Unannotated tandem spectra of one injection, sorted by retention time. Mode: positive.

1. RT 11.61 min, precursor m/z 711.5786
large, >20%: [607.4315,641.5052,642.5082,643.5232,711.5762]
small, <20%: [111.1146,118.0893,137.1290,141.1808,162.9940,167.0798,197.2217,221.0719,256.2363,257.2459,313.1270,355.1461,365.1956,373.1856,387.1610,608.3921,645.5466]

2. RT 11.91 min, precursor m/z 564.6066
large, >20%: [254.2877,282.3146,283.3150,284.2943,520.5740,522.5635,564.6052]
small, <20%: [149.0265,209.1344,240.2712,264.2673,268.3054,282.2841,296.3287,361.2626,442.3721,452.4754,494.2074,510.5038,513.5038,521.5820,547.5634]

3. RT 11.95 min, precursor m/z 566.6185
large, >20%: [147.1178,242.2522,254.2939,282.3118,283.2598,284.2915,285.2940,287.3145,311.2930,452.4801,511.5615,512.5533,522.5509,564.6054]
small, <20%: [89.0600,122.0838,123.0962,124.1261,190.1696,270.3214,281.8488,533.8077]

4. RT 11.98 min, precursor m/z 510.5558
large, >20%: [254.2813,508.5710,510.5568]
small, <20%: [110.1146,120.8543,156.9916,184.1942,198.9856,226.2505,239.2605,240.2651,250.0737,258.2795,267.1216,268.2993,272.2137,282.3150,286.3297,347.2355,464.5157,492.5495,493.5473]

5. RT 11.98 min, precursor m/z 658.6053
large, >20%: [658.6077]
small, <20%: [111.0867,112.1135,133.0802,164.0020,166.0927,206.1601,207.1431,261.1548,291.2301,373.2215,389.2341,397.3229,398.3299,432.3929,453.1374,522.4359,525.4936,554.1527,602.6016,613.6158,615.5673]

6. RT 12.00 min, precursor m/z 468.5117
large, >20%: [240.2675,466.5316,468.5119]
small, <20%: [124.0992,180.1914,184.0947,212.2400,235.9089,241.2681,243.2932,244.2646,254.2856,255.2830,258.2784,263.2248,267.8340,296.3340,450.5069,451.4834,463.0379,463.2347,466.1013]

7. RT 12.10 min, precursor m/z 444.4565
large, >20%: [444.4550]
small, <20%: [124.0776,135.0049,148.9732,151.1428,165.1173,177.0071,225.1691,227.1571,248.2049,251.1262,302.8259,303.1477,315.1949,324.1150,327.1855,345.2624,347.2375,359.0448,400.3264,442.2513,442.4268]

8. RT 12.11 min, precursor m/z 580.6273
large, >20%: [122.0753,127.1498,183.0667,254.2831,256.2634,279.0863,282.3155,298.3116,520.5823,534.5629]
small, <20%: [156.0252,171.0235,211.1054,223.2048,255.2863,258.2414,299.3099,311.2440,312.3007,494.5684,520.1653,577.9333]

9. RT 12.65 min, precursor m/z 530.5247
large, >20%: [530.5247]
small, <20%: [121.0619,124.0857,133.0824,141.0994,151.0929,165.0881,166.0933,172.0585,184.9718,200.9616,264.2637,268.2922,388.9868,465.2380,484.4691,488.4104,488.4698,527.4581,527.5411,528.4911,528.5488]

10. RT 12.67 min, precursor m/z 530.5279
large, >20%: [528.5495,530.5269]
small, <20%: [133.1038,185.1324,189.0831,225.1540,230.2109,251.1953,259.1267,279.1126,283.3093,296.8094,332.9960,376.4020,395.2119,408.1712,464.9063,473.2929,518.6879,518.7921,527.3342,528.6085]

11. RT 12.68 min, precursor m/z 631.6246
large, >20%: [124.0865]
small, <20%: [58.0905,122.0912,123.0942,123.9248,124.0399,125.0820,126.0783,153.1679,264.2814,268.3101,302.2275,314.2848,337.2316,361.4024,395.2277,479.8322,508.5416,509.5461,510.5515,531.5191,573.5115]

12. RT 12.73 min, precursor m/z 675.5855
large, >20%: [166.0965]
small, <20%: [109.0726,123.0876,124.0860,125.0937,142.1198,165.1018,167.0589,167.0992,170.1147,285.0182,292.2909,331.2174,347.1854,516.5217,574.5449,613.5187,615.6443,617.5038,673.3652,673.5426,675.5909]

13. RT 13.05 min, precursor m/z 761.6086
large, >20%: [184.0733]
small, <20%: [70.9201,77.0781,104.1128,109.0769,109.1039,120.9906,154.9990,167.1054,185.0809,216.1257,245.0527,325.2184,345.2294,371.2565,482.5355,508.5911,538.6214,623.4848,690.5948,759.5661,761.6182]

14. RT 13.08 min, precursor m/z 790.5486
large, >20%: [184.0736,605.5490]
small, <20%: [120.9656,124.0857,125.0832,136.9682,151.0938,164.0081,185.0756,193.0782,208.0061,256.8216,340.2901,495.5532,606.5445,607.5731,649.5210,734.5608,746.4705,747.4843,787.6357,787.7089]

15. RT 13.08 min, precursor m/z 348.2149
large, >20%: [148.0870,207.1259,230.1403,231.1412,248.1467]
small, <20%: [81.0206,101.0725,124.0842,165.1120,189.1159,192.0742,196.9701,201.0867,206.1396,216.0669,223.1036,232.1462,240.2835,266.0811,266.1622,286.1267,320.1759]

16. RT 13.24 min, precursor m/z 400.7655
large, >20%: [184.0743]
small, <20%: [184.0254,200.0356,203.0621,217.0793,240.2345,252.1226,256.0274,258.1104,264.2608,265.2714,273.9987,278.1209,286.1360,293.1533,294.1602,299.1739,300.1526,301.1598,319.1883,348.0011,389.2657]

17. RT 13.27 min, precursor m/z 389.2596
large, >20%: [180.9576,198.9688,239.1439,248.1550,258.0424,261.1479,264.2698,362.2549,362.7585,371.2638,371.7697,380.2763]
small, <20%: [121.1114,162.9485,184.0725,264.3306,325.3514,334.1115,356.7441,364.7578,371.3284,381.2725]

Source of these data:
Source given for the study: Pseudomonas aeruginosa group
MS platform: maXis
Setting: pH 6
Health: cystic fibrosis
Material: sputum culture in artificial CF medium
Title: WinCF pH Experiments
